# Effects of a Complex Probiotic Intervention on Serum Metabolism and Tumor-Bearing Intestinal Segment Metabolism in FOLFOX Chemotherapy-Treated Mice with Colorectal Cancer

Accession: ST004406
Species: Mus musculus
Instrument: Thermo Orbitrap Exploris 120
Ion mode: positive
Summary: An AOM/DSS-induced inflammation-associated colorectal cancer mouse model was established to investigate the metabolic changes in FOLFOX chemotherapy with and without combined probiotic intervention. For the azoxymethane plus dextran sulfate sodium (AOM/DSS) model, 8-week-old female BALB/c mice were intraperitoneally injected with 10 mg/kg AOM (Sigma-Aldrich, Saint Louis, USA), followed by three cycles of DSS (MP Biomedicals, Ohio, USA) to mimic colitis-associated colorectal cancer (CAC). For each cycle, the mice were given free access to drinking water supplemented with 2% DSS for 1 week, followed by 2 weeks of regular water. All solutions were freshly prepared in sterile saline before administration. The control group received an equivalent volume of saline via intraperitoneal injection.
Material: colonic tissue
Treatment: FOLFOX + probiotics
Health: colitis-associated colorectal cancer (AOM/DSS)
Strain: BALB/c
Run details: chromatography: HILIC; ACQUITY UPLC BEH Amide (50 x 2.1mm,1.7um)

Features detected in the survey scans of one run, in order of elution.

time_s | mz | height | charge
224 | 360.224 | 2.4e5 | -
224 | 115.086 | 2.1e5 | -
224 | 225.100 | 2.0e5 | -
224 | 172.083 | 3.0e5 | -
224 | 273.167 | 2.7e5 | -
224 | 642.062 | 2.5e5 | -
224 | 347.229 | 2.5e5 | -
224 | 338.182 | 2.2e5 | -
224 | 211.144 | 1.9e5 | -
224 | 113.071 | 1.8e5 | -
225 | 107.065 | 2.5e6 | -
225 | 170.092 | 2.3e6 | 1
225 | 429.062 | 1.9e6 | -
225 | 375.198 | 1.8e6 | -
225 | 214.059 | 1.8e6 | -
225 | 195.003 | 1.2e6 | -
225 | 149.057 | 1.2e6 | -
225 | 318.166 | 1.2e6 | 2
225 | 453.101 | 1.0e6 | -
225 | 475.083 | 1.0e6 | -
225 | 147.113 | 9.3e5 | -
225 | 254.019 | 8.9e5 | -
225 | 635.326 | 7.9e5 | 1
225 | 198.052 | 7.8e5 | -
225 | 169.058 | 7.5e5 | -
225 | 276.001 | 7.1e5 | -
225 | 497.065 | 6.8e5 | -
225 | 435.076 | 6.7e5 | -
225 | 153.077 | 6.3e5 | -
225 | 365.105 | 5.9e5 | -
225 | 317.083 | 5.6e5 | -
225 | 451.044 | 5.5e5 | -
225 | 232.165 | 5.2e5 | -
225 | 552.077 | 5.1e5 | -
225 | 373.087 | 4.4e5 | -
225 | 135.060 | 4.2e5 | -
225 | 620.079 | 4.1e5 | -
225 | 323.097 | 3.8e5 | -
225 | 574.061 | 3.7e5 | -
225 | 281.107 | 3.6e5 | -
225 | 131.034 | 3.5e5 | -
225 | 626.093 | 3.4e5 | -
225 | 333.060 | 3.3e5 | -
225 | 388.255 | 3.1e5 | -
225 | 329.156 | 3.1e5 | -
225 | 186.016 | 2.8e5 | -
225 | 155.042 | 2.8e5 | -
225 | 357.249 | 2.5e5 | -
225 | 587.351 | 2.4e5 | -
225 | 400.255 | 2.4e5 | -
225 | 80.049 | 2.1e5 | -
225 | 269.160 | 2.0e5 | -
226 | 367.073 | 2.2e6 | -
226 | 389.055 | 1.2e6 | -
226 | 401.214 | 1.1e6 | -
226 | 207.998 | 9.6e5 | -
226 | 549.281 | 7.5e5 | -
226 | 270.119 | 6.4e5 | -
226 | 284.135 | 6.2e5 | -
226 | 375.260 | 6.0e5 | -
226 | 558.091 | 4.7e5 | -
226 | 302.207 | 4.4e5 | -
226 | 317.218 | 4.2e5 | -
226 | 339.065 | 3.9e5 | -
226 | 318.177 | 3.6e5 | -
226 | 345.213 | 3.4e5 | -
226 | 214.012 | 3.2e5 | -
226 | 381.079 | 2.9e5 | -
226 | 345.078 | 2.7e5 | -
226 | 339.076 | 2.5e5 | -
226 | 395.069 | 2.5e5 | -
226 | 345.091 | 2.1e5 | -
226 | 578.305 | 2.1e6 | 1
226 | 383.041 | 1.7e6 | 1
226 | 377.034 | 5.6e5 | -
226 | 399.015 | 4.7e5 | -
226 | 185.032 | 3.9e5 | -
226 | 405.028 | 3.6e5 | -
226 | 173.103 | 3.1e5 | -
226 | 151.116 | 2.7e5 | -
226 | 580.073 | 2.7e5 | -
226 | 311.983 | 2.7e5 | -
226 | 174.014 | 2.5e5 | -
227 | 175.071 | 2.8e6 | -
227 | 181.085 | 6.1e5 | -
227 | 229.980 | 3.4e5 | -
227 | 446.272 | 2.8e5 | -
227 | 157.061 | 2.7e5 | -
227 | 444.282 | 2.3e5 | -
227 | 371.240 | 2.3e5 | -
227 | 186.124 | 2.0e5 | -
228 | 246.181 | 1.8e6 | 1
228 | 284.160 | 8.4e5 | -
228 | 369.026 | 8.1e5 | -
228 | 480.257 | 3.4e5 | -
228 | 201.087 | 3.2e5 | -
228 | 221.642 | 2.9e5 | -
228 | 375.040 | 2.8e5 | -
228 | 446.236 | 2.3e5 | -
228 | 407.732 | 1.9e5 | -
